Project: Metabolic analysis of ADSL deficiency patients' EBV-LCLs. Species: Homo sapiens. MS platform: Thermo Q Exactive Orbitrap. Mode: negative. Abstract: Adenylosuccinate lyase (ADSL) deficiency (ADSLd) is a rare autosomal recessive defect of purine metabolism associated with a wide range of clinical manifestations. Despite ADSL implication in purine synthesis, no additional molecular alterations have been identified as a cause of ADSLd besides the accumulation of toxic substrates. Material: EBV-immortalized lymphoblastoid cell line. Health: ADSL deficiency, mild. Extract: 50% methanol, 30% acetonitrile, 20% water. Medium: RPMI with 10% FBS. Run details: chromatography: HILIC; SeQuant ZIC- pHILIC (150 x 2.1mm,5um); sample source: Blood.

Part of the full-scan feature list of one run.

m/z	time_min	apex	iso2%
426.799	18.61	4.5e4	-
114.938	18.63	6.8e4	-
115.004	18.63	4.9e4	-
538.781	18.68	4.8e4	-
410.825	18.70	8.0e4	-
522.807	18.70	6.3e4	-
456.835	18.70	6.2e4	-
100.982	18.70	6.1e4	-
644.746	18.70	4.5e4	-
416.843	18.72	2.0e5	-
350.871	18.72	1.7e5	-
450.818	18.72	4.9e4	-
372.861	18.72	4.6e4	-
408.856	18.74	5.9e4	-
628.772	18.74	4.9e4	-
120.972	18.78	2.5e5	-
400.868	18.80	3.1e5	-
417.857	18.80	6.8e4	-
114.938	18.80	6.8e4	-
352.865	18.80	6.4e4	-
272.922	18.82	8.8e4	-
180.958	18.82	7.9e4	-
405.847	18.82	5.6e4	-
355.873	18.82	5.4e4	-
375.870	18.82	5.3e4	-
367.882	18.87	7.7e4	-
130.964	18.87	6.6e4	-
450.842	18.87	4.8e4	-
222.915	18.89	3.2e5	-
294.904	18.89	2.8e5	-
268.925	18.89	1.5e5	-
347.886	18.89	8.4e4	-
612.798	18.89	5.4e4	-
291.896	18.91	1.2e5	-
125.900	18.91	1.0e5	-
101.981	18.91	8.6e4	-
115.004	18.91	7.1e4	-
440.861	18.95	1.0e5	-
506.833	18.95	7.4e4	-
129.092	18.97	5.0e5	-
364.874	18.97	9.6e4	-
158.944	18.97	8.8e4	-
397.860	18.99	7.8e4	-
500.815	19.02	7.9e4	-
115.004	19.02	6.1e4	-
160.849	19.02	5.5e4	-
174.947	19.02	4.5e4	-
102.020	19.04	5.0e4	-
125.900	19.06	9.2e4	-
344.878	19.08	1.1e5	-
134.986	19.08	8.7e4	-
606.781	19.08	5.0e4	-
125.900	19.12	1.2e5	-
101.024	19.14	2.9e5	-
272.884	19.14	7.5e4	-
74.994	19.16	1.8e5	-
178.815	19.16	7.0e4	-
222.765	19.16	4.6e4	-
176.817	19.16	4.4e4	-
76.970	19.19	1.6e5	-
115.040	19.21	4.0e5	-
85.030	19.21	3.0e5	-
118.009	19.21	6.7e4	-
100.989	19.21	4.7e4	-
125.900	19.27	1.1e5	-
394.851	19.29	1.8e5	-
123.946	19.29	1.5e5	-
219.210	19.29	4.8e4	-
370.873	19.31	6.0e4	-
414.848	19.31	5.7e4	-
101.024	19.33	2.8e5	-
361.865	19.33	6.4e4	-
99.009	19.44	6.6e4	-
146.966	19.46	3.1e5	-
115.040	19.48	4.0e5	-
102.056	19.50	5.3e5	-
125.900	19.53	1.1e5	-
123.947	19.57	1.0e5	-
178.951	19.59	4.7e4	-
219.164	19.63	8.3e4	-
99.009	19.63	6.0e4	-
125.900	19.67	1.1e5	-
147.066	19.67	5.1e4	-
308.883	19.74	9.4e4	-
152.927	19.74	5.0e4	-
114.938	19.76	8.0e4	-
125.900	19.80	8.9e4	-
142.917	19.82	1.6e5	-
288.887	19.86	9.3e4	-
114.938	19.86	6.4e4	-
246.930	19.86	6.2e4	-
125.900	19.91	1.1e5	-
114.938	19.97	8.8e4	-
125.900	19.99	1.1e5	-
129.092	20.03	4.8e5	-
143.916	20.03	3.8e5	-
120.972	20.06	3.1e5	-
74.994	20.06	1.7e5	-
123.947	20.12	4.4e5	-
195.906	20.12	3.1e5	-
